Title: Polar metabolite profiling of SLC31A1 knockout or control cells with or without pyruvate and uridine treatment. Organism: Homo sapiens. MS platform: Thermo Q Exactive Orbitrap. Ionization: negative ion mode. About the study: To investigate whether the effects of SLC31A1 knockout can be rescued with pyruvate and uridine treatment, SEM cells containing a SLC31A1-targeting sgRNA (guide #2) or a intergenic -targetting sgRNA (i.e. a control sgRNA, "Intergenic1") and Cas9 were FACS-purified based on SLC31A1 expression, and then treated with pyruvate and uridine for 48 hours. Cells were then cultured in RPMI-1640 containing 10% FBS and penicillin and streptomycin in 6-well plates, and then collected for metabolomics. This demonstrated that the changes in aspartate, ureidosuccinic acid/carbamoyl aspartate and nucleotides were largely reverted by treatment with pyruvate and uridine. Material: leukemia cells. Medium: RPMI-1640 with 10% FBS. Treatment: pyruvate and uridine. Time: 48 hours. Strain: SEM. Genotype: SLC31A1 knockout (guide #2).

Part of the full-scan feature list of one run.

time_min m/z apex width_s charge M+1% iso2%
10.04 227.202 8.2e4 32 - - -
10.06 598.104 1.6e5 10 - - -
10.07 201.004 8.9e5 21 1 12 -
10.07 479.085 1.5e5 32 - - -
10.07 549.094 1.2e5 16 1 15 -
10.07 75.006 1.2e5 14 - - -
10.07 223.025 1.0e5 12 - - -
10.07 380.036 9.2e4 4 - - -
10.07 244.971 9.0e4 6 - - -
10.07 144.030 7.6e4 12 - - -
10.07 74.992 7.5e4 10 - - -
10.09 437.019 7.1e5 11 1 14 -
10.09 112.988 5.1e5 15 - - -
10.09 263.089 2.6e5 14 1 14 -
10.09 118.998 2.5e5 17 - - -
10.09 438.982 1.9e5 9 1 11 -
10.09 456.993 1.4e5 12 - - -
10.09 289.069 1.2e5 9 - - -
10.09 77.013 9.3e4 17 - - -
10.09 118.051 9.0e4 17 - - -
10.09 242.031 9.0e4 11 - - -
10.11 228.997 4.6e5 15 1 15 -
10.12 251.041 2.1e5 20 - - -
10.12 455.085 1.8e5 12 1 28 -
10.12 129.031 1.3e5 72 - - -
10.12 593.101 1.2e5 12 1 20 -
10.12 115.076 1.1e5 35 - - -
10.12 458.903 1.0e5 8 - - -
10.12 150.002 8.7e4 26 - - -
10.14 246.062 2.1e5 12 - - -
10.14 84.009 1.2e5 35 - - -
10.14 310.989 1.0e5 12 - - -
10.14 325.079 9.4e4 8 - - -
10.14 140.035 8.8e4 24 - - -
10.14 452.993 8.3e4 12 - - -
10.17 138.986 1.9e5 11 - - -
10.17 175.017 1.5e5 9 - - -
10.17 172.958 1.5e5 9 - - -
10.17 259.985 1.4e5 6 - - -
10.17 459.004 1.3e5 16 - - -
10.17 602.988 1.3e5 6 - - -
10.17 347.041 1.1e5 11 - - -
10.17 177.997 7.7e4 11 - - -
10.17 350.976 7.6e4 6 - - -
10.17 187.098 7.5e4 9 - - -
10.19 302.052 2.8e5 33 - - -
10.19 257.982 9.2e5 5 - - -
10.19 275.125 1.6e5 9 - - -
10.19 262.057 1.3e5 11 - - -
10.19 399.058 1.2e5 15 - - -
10.19 294.083 1.2e5 38 - - -
10.19 396.972 9.9e4 11 - - -
10.19 338.074 8.7e4 6 - - -
10.19 337.090 7.8e4 28 - - -
10.22 232.046 9.8e4 16 - - -
10.24 337.042 6.1e5 15 1 15 -
10.24 103.004 9.0e5 15 - - -
10.24 407.008 1.7e5 12 - - -
10.24 120.999 9.6e4 18 - - -
10.24 102.020 8.6e4 6 - - -
10.24 185.112 7.5e4 8 - - -
10.26 431.084 3.3e5 24 - - -
10.27 127.004 1.1e6 17 - - -
10.27 385.027 2.7e5 10 1 18 -
10.27 369.032 2.0e5 9 - - -
10.27 364.005 1.6e5 12 - - -
10.27 396.032 1.4e5 15 - - -
10.27 408.087 1.1e5 32 - - -
10.27 205.036 1.1e5 21 - - -
10.27 426.983 1.1e5 6 - - -
10.27 349.040 1.1e5 12 - - -
10.27 387.041 9.7e4 9 - - -
10.27 112.004 9.6e4 35 - - -
10.27 114.056 9.4e4 18 - - -
10.27 366.069 8.2e4 44 - - -
10.27 155.035 7.9e4 8 - - -
10.27 363.057 7.7e4 14 - - -
10.27 197.913 7.5e4 23 - - -
10.29 78.959 5.5e5 6 - - -
10.29 106.023 4.7e5 21 - - -
10.29 172.025 4.5e5 18 - - -
10.29 86.025 4.1e5 15 - - -
10.29 137.024 1.4e5 35 - - -
10.29 355.016 1.2e5 11 - - -
10.29 140.012 9.2e4 14 - - -
10.32 197.977 2.1e5 35 - - -
10.32 248.973 1.9e5 60 - - -
10.32 463.074 1.3e5 14 - - -
10.32 107.024 1.1e5 17 - - -
10.32 199.171 9.8e4 18 - - -
10.32 198.004 7.9e4 18 - - -
10.34 363.002 1.3e6 15 - - -
10.34 395.028 1.0e6 15 - - -
10.34 362.006 3.4e5 12 - - -
10.34 376.021 1.7e5 12 - - -
10.34 350.038 1.5e5 11 - - -
10.34 527.070 9.2e4 18 - - -
10.34 394.037 8.1e4 12 - - -
10.34 407.084 6.8e5 26 - - -
10.34 322.045 4.6e5 12 - - -
10.34 459.079 1.5e5 21 - - -
10.34 133.008 1.4e5 6 - - -
10.34 171.139 1.0e5 36 - - -
10.34 166.054 8.2e4 23 - - -
10.36 271.046 9.4e4 24 - - -
10.37 88.988 6.5e5 84 - - -
10.37 187.025 2.3e5 20 - - -
10.37 194.947 2.0e5 12 - - -
10.37 221.030 1.2e5 8 - - -
10.37 133.055 1.1e5 12 - - -
10.37 288.997 9.3e4 3 - - -
10.39 319.012 1.0e6 10 1 10 -
10.39 127.004 1.0e6 8 - - -
10.39 261.949 9.4e5 19 1 8 -
10.39 377.016 8.5e5 25 - - -
10.39 273.073 6.7e5 13 - - -
10.39 275.022 3.1e5 9 - - -
10.39 333.060 3.1e5 9 1 8 -
10.39 318.016 2.8e5 10 - - -
10.39 394.032 2.6e5 17 - - -
10.39 333.028 2.5e5 10 1 16 -
10.39 361.022 2.3e5 11 - - -
10.39 257.030 2.0e5 15 - - -
10.39 176.936 1.9e5 14 - - -
10.39 305.033 1.9e5 9 - - -
10.39 259.023 1.8e5 11 - - -
10.39 247.027 1.1e5 11 - - -
10.39 524.000 9.6e4 12 - - -
10.39 231.015 9.2e4 9 - - -
10.39 465.069 9.1e4 8 - - -
10.42 295.068 6.1e5 21 - - -
10.42 425.094 3.7e5 37 - - -
10.42 243.062 2.5e5 13 - - -
10.42 421.063 1.6e5 13 - - -
10.42 153.991 1.4e5 12 - - -
10.42 132.973 1.2e5 9 - - -
10.42 521.059 1.1e5 29 - - -
10.42 199.025 1.0e5 21 - - -
10.42 432.087 9.3e4 26 - - -
10.42 197.913 9.1e4 18 - - -
10.42 242.055 8.2e4 10 - - -
10.42 424.082 7.6e4 23 - - -
10.44 356.063 9.2e4 11 - - -
10.44 461.058 7.8e5 12 1 22 15
10.44 345.058 5.7e5 12 - - -
10.44 279.036 2.0e5 26 1 9 -
10.44 389.073 1.6e5 23 - - -
10.44 324.066 1.5e5 16 - - -
10.44 233.030 1.2e5 28 - - -
10.44 174.947 1.0e5 12 - - -
10.44 133.021 1.0e5 8 - - -
10.44 365.054 1.0e5 9 - - -
10.44 162.049 9.4e4 6 - - -
10.44 107.999 9.4e4 33 - - -
10.44 274.076 9.3e4 11 - - -
10.44 509.060 8.8e4 15 - - -
10.46 303.036 7.9e5 12 1 12 -
10.47 380.065 1.1e6 12 1 14 4
10.47 127.004 9.6e5 29 - - -
10.47 348.026 6.1e5 15 - - -
10.47 379.068 3.0e5 9 - - -
10.47 125.024 2.6e5 30 - - -
10.47 259.046 2.4e5 17 - - -
10.47 579.103 2.0e5 9 - - -
10.47 507.044 2.0e5 8 - - -
10.47 153.991 2.0e5 24 - - -
10.47 493.064 1.7e5 24 - - -
10.47 481.065 1.6e5 14 - - -
10.47 222.062 1.6e5 10 - - -
10.47 465.091 1.5e5 12 - - -
10.47 347.003 1.4e5 6 - - -
10.47 221.060 1.3e5 15 - - -
10.47 195.030 1.2e5 12 - - -
10.47 121.041 1.2e5 42 - - -
10.47 279.072 1.1e5 13 - - -
10.47 263.944 1.0e5 11 - - -
10.47 437.076 9.1e4 11 - - -
10.47 154.047 8.3e4 9 - - -
10.47 536.058 8.1e4 11 - - -
10.47 390.037 7.6e4 14 - - -
10.47 143.035 7.5e4 17 - - -
10.49 537.054 3.8e5 11 1 24 -
10.49 392.016 1.5e6 9 - - -
10.49 161.046 1.1e6 12 - - -
10.49 168.991 8.8e5 11 - - -
10.49 239.077 2.4e5 11 - - -
10.49 321.028 1.9e5 6 - - -
10.49 322.050 1.9e5 7 - - -
10.49 213.041 1.6e5 12 - - -
10.49 215.033 1.5e5 12 - - -
10.49 135.986 1.4e5 44 - - -
10.49 277.036 1.1e5 9 - - -
10.49 426.982 1.0e5 6 - - -
10.49 172.958 1.0e5 12 - - -
10.49 259.985 9.4e4 5 - - -
10.51 395.064 1.3e5 8 - - -
10.51 453.034 8.7e4 8 - - -
10.51 357.047 8.1e4 15 - - -
10.52 197.995 2.2e5 59 - - -
10.52 521.115 2.0e5 13 1 21 -
